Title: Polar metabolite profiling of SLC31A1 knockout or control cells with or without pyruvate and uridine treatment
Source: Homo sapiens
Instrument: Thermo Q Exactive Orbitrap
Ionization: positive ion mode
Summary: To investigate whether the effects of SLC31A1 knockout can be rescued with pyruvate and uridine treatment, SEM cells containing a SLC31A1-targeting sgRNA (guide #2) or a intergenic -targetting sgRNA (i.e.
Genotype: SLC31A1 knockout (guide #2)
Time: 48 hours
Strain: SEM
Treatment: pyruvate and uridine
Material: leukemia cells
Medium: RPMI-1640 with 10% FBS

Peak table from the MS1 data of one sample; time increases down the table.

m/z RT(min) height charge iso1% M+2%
255.064 9.97 7.8e4 - - -
490.139 9.97 6.5e4 - - -
832.033 9.97 5.9e4 - - -
405.100 9.97 5.7e4 - - -
184.094 9.97 5.5e4 - - -
178.071 9.97 4.9e4 - - -
233.065 9.99 3.5e5 - - -
324.058 9.99 8.4e4 - - -
260.053 9.99 7.9e4 - - -
351.091 9.99 7.3e4 - - -
127.039 9.99 7.0e4 - - -
278.123 9.99 6.9e4 - - -
197.045 9.99 6.4e4 - - -
325.075 10.02 2.3e5 - - -
177.066 10.02 8.1e4 - - -
137.071 10.02 7.7e4 - - -
139.050 10.02 7.1e4 - - -
757.080 10.04 1.9e5 1 33 -
615.149 10.04 1.7e5 - - -
658.024 10.04 1.3e5 1 38 -
414.076 10.04 1.2e5 - - -
354.102 10.07 7.7e4 - - -
146.980 10.07 5.8e4 - - -
225.039 10.07 4.6e4 - - -
231.011 10.09 2.6e5 - - -
226.056 10.09 1.3e5 - - -
439.019 10.09 1.2e5 - - -
307.076 10.09 1.1e5 - - -
386.118 10.09 7.4e4 - - -
481.098 10.09 6.7e4 - - -
267.090 10.09 5.2e4 - - -
514.120 10.09 5.0e4 - - -
431.092 10.09 4.7e4 - - -
164.055 10.12 1.1e5 - - -
249.045 10.12 9.7e4 - - -
244.045 10.12 8.5e4 - - -
190.050 10.12 8.2e4 - - -
396.112 10.12 7.7e4 - - -
181.097 10.12 7.2e4 - - -
258.080 10.12 6.1e4 - - -
290.098 10.12 5.1e4 - - -
338.107 10.12 4.4e4 - - -
188.092 10.12 4.0e4 - - -
607.100 10.12 4.0e4 - - -
213.087 10.14 4.3e5 1 26 -
189.196 10.14 3.5e5 - - -
319.076 10.14 3.4e5 - - -
340.086 10.14 3.0e5 - - -
368.080 10.14 2.9e5 - - -
259.092 10.14 2.7e5 - - -
206.066 10.14 2.5e5 - - -
418.096 10.14 2.4e5 - - -
112.039 10.14 2.4e5 - - -
444.133 10.14 2.2e5 - - -
129.066 10.14 2.2e5 - - -
203.103 10.14 2.2e5 - - -
288.071 10.14 2.2e5 - - -
358.097 10.14 2.1e5 - - -
196.060 10.14 2.1e5 - - -
338.118 10.14 1.9e5 - - -
436.107 10.14 1.9e5 - - -
195.076 10.14 1.8e5 - - -
390.102 10.14 1.8e5 - - -
173.056 10.14 1.7e5 - - -
306.081 10.14 1.7e5 - - -
451.118 10.14 1.6e5 - - -
236.076 10.14 1.6e5 - - -
164.103 10.14 1.4e5 - - -
332.060 10.14 1.4e5 - - -
380.117 10.14 1.3e5 - - -
230.113 10.14 1.3e5 - - -
405.112 10.14 1.3e5 - - -
250.111 10.14 1.2e5 - - -
201.087 10.14 1.2e5 - - -
233.076 10.14 1.1e5 - - -
188.055 10.14 9.9e4 - - -
253.104 10.14 9.8e4 - - -
217.082 10.14 9.8e4 - - -
160.060 10.14 9.8e4 - - -
153.066 10.14 9.4e4 - - -
251.185 10.14 9.2e4 - - -
270.058 10.14 9.2e4 - - -
235.092 10.14 9.0e4 - - -
219.097 10.14 8.9e4 - - -
229.082 10.14 8.9e4 - - -
318.080 10.14 8.7e4 - - -
247.166 10.14 8.6e4 - - -
170.045 10.14 8.3e4 - - -
234.097 10.14 8.1e4 - - -
187.071 10.14 7.7e4 - - -
379.133 10.14 7.3e4 - - -
154.050 10.14 7.1e4 - - -
377.117 10.14 7.1e4 - - -
203.066 10.14 7.1e4 - - -
344.057 10.14 6.7e4 - - -
150.055 10.14 6.6e4 - - -
377.070 10.14 6.5e4 - - -
420.084 10.14 6.5e4 - - -
412.107 10.14 6.4e4 - - -
174.076 10.14 6.2e4 - - -
